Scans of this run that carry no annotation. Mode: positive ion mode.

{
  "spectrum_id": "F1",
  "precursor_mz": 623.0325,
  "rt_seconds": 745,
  "mz_values": [269.936,287.949,289.941,290.931,291.938,309.953,329.960,331.954,333.947,351.961,353.959,373.968,393.970,395.963,413.976,414.966,415.973,455.986,457.980,475.993,477.990,478.986,540.006,541.006,558.017,559.016,623.032],
  "intensity_values": [5,5,8,5,6,4,5,14,4,11,4,3,27,4,12,3,16,19,5,22,37,4,100,11,29,3,86]
}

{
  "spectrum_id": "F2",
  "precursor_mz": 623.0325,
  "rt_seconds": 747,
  "mz_values": [125.992,204.972,269.936,287.946,289.943,291.938,311.946,329.956,331.952,333.948,351.958,353.954,373.963,393.970,395.966,413.978,415.973,455.987,457.984,475.994,477.988,478.985,540.005,541.007,558.015,623.030],
  "intensity_values": [4,4,4,4,9,5,4,6,11,4,10,5,4,25,4,13,14,18,6,20,41,6,100,11,34,96]
}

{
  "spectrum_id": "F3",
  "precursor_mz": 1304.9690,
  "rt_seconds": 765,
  "mz_values": [232.928,324.917,362.935,402.813,413.012,585.805,622.031,623.023,627.926,683.961,685.944,701.961,702.967,703.953,704.969,705.981,706.934,711.953,724.980,727.000,870.195,887.465,925.593,939.051,942.785,978.049,997.949,1304.967],
  "intensity_values": [4,4,4,5,3,3,20,5,4,10,4,100,9,24,8,7,5,10,9,4,4,4,4,4,3,4,4,28]
}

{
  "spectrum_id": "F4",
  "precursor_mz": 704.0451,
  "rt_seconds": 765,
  "mz_values": [248.908,250.940,260.886,310.997,325.801,339.045,360.994,372.704,398.766,427.895,463.809,465.322,472.818,474.972,489.422,496.801,528.742,531.785,547.484,576.118,581.426,581.766,602.039,619.327,622.043,627.647,644.010,645.019],
  "intensity_values": [7,12,5,6,6,5,7,6,6,6,5,5,6,5,6,7,6,6,8,6,5,6,13,6,19,8,100,14]
}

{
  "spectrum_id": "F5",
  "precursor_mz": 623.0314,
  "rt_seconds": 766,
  "mz_values": [269.937,287.948,289.943,290.926,291.939,309.951,311.948,329.958,331.955,333.949,351.961,353.957,373.964,393.969,413.976,415.972,455.988,457.983,475.993,477.989,478.989,540.006,541.006,558.016,559.020,623.031],
  "intensity_values": [4,4,7,5,3,4,3,3,12,3,9,6,4,24,16,13,19,6,22,41,5,100,11,36,4,85]
}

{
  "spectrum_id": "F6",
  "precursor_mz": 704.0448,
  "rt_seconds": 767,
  "mz_values": [116.993,133.972,139.059,163.028,170.970,173.013,221.884,256.931,280.933,290.823,337.066,357.065,363.781,371.979,386.325,397.388,427.282,465.323,466.466,551.851,559.858,602.021,616.349,620.981,622.020,644.010,644.997,687.583],
  "intensity_values": [5,4,4,5,6,5,6,4,4,4,4,5,5,5,6,5,6,7,7,5,4,8,7,4,5,100,16,8]
}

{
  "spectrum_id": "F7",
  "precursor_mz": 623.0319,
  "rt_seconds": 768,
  "mz_values": [125.992,269.937,287.947,289.945,290.928,291.939,329.958,331.954,333.950,349.962,351.961,352.943,353.954,373.967,393.971,395.966,413.978,415.972,455.987,457.984,475.994,477.990,478.986,540.007,541.009,558.016,559.018,623.031],
  "intensity_values": [4,5,4,7,3,4,4,12,4,4,9,4,7,5,21,4,15,14,20,6,23,40,5,100,13,37,6,94]
}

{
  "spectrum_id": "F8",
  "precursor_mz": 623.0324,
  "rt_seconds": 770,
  "mz_values": [269.936,287.947,289.943,291.938,311.950,329.958,331.954,333.952,349.967,351.959,352.945,353.955,373.964,391.978,393.971,395.968,413.977,415.973,455.988,457.982,475.994,477.990,478.991,540.007,541.008,558.016,559.023,623.033],
  "intensity_values": [4,5,7,4,3,4,15,4,4,11,4,4,3,4,21,4,16,14,19,8,23,41,5,100,12,33,4,92]
}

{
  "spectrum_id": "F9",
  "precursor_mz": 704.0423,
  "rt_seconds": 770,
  "mz_values": [118.961,156.894,165.896,181.022,254.007,280.902,320.918,411.919,504.737,505.862,518.010,521.998,529.766,539.354,548.864,556.668,562.046,582.004,583.818,589.688,602.018,607.735,612.365,622.030,644.012,644.995,645.038,677.992],
  "intensity_values": [7,7,7,6,6,5,5,6,5,6,11,6,6,7,6,5,7,7,8,6,12,5,5,8,100,7,14,8]
}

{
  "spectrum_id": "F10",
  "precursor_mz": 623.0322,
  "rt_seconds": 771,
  "mz_values": [269.935,274.932,287.948,289.943,290.927,291.938,311.948,329.960,331.954,333.946,351.960,352.944,353.955,373.965,393.971,395.966,413.976,415.972,455.987,457.985,475.991,477.989,478.988,540.005,541.009,558.017,559.021,623.032],
  "intensity_values": [5,4,6,8,4,4,4,4,12,4,9,4,5,4,24,5,14,16,20,8,25,42,4,100,11,34,4,93]
}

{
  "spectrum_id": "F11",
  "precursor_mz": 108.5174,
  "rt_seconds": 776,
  "mz_values": [95.954,97.935],
  "intensity_values": [90,100]
}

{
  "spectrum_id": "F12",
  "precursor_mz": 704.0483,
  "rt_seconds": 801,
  "mz_values": [173.012,400.992,511.907,539.991,541.017,562.006,602.016,603.021,628.995,641.014,644.013,644.995],
  "intensity_values": [7,5,7,7,6,7,14,11,7,9,100,7]
}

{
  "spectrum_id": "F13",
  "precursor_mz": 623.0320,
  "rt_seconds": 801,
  "mz_values": [125.992,269.938,287.948,289.943,290.928,311.947,329.956,331.955,333.950,349.965,351.960,352.945,353.957,373.964,393.971,395.968,413.976,415.971,455.988,457.983,475.995,477.989,478.982,540.006,541.008,558.017,559.021,623.031],
  "intensity_values": [4,4,5,7,4,3,5,12,3,4,9,4,5,5,22,4,15,13,18,5,23,37,4,100,11,29,4,85]
}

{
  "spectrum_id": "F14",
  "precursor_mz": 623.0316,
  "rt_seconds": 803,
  "mz_values": [269.936,287.947,289.942,290.929,291.939,329.959,331.954,351.961,352.943,353.956,393.971,395.966,411.979,413.977,415.973,455.987,457.986,475.994,477.990,478.987,540.007,541.009,558.017,559.016,623.033],
  "intensity_values": [5,6,8,4,4,4,13,8,4,5,26,4,4,17,16,21,7,26,39,5,99,13,37,4,100]
}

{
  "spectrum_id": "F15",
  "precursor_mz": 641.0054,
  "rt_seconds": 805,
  "mz_values": [220.923,327.151,413.901,485.162,522.026,580.232,602.019],
  "intensity_values": [29,32,32,31,29,34,100]
}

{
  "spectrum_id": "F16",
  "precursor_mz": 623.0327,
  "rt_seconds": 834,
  "mz_values": [125.991,269.935,287.947,289.943,290.926,291.938,311.945,329.958,331.953,351.959,352.943,353.955,371.966,373.964,393.970,395.967,413.976,415.972,455.988,457.984,475.992,477.989,478.984,540.006,541.009,558.017,559.021,623.031],
  "intensity_values": [4,4,6,8,4,4,4,5,12,9,4,6,4,4,28,4,15,18,27,7,24,39,5,100,14,40,4,90]
}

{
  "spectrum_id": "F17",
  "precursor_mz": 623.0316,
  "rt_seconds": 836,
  "mz_values": [204.973,269.937,287.947,289.943,290.928,291.939,311.949,329.957,331.954,333.950,351.961,352.946,353.954,373.964,393.970,395.965,411.980,413.977,415.973,455.986,457.982,475.993,477.989,478.992,540.005,541.008,558.016,623.031],
  "intensity_values": [3,4,5,6,5,5,4,4,12,4,10,4,4,5,23,4,4,15,17,24,7,26,43,4,100,13,37,98]
}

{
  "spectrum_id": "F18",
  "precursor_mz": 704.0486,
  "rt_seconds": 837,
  "mz_values": [235.087,264.165,265.152,389.834,451.961,469.802,541.009,592.757,601.990,602.031,603.006,604.990,622.025,644.009,644.140,645.010,685.987],
  "intensity_values": [5,5,6,5,6,5,6,6,6,18,7,6,9,100,6,16,9]
}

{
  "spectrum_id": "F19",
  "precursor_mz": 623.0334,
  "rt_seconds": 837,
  "mz_values": [125.991,204.972,269.938,274.933,287.949,289.943,290.925,291.935,329.959,331.953,333.949,351.960,352.943,353.954,373.965,393.969,395.965,413.977,415.972,455.988,457.983,475.993,477.990,478.984,540.006,541.010,558.016,623.032],
  "intensity_values": [4,4,6,3,5,8,5,3,4,13,4,9,5,6,4,23,4,15,15,24,5,25,43,5,100,13,36,89]
}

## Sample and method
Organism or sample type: Atta texana
Mass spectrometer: maXis
Study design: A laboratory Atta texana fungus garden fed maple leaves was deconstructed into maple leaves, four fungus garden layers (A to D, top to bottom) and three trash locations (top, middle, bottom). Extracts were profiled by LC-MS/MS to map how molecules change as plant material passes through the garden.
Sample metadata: extract: dichloromethane-methanol (2:1); method: C18 reversed phase LC, maXis Q-TOF, ESI positive; setting: fungus garden layer B; material: fungus garden
Study: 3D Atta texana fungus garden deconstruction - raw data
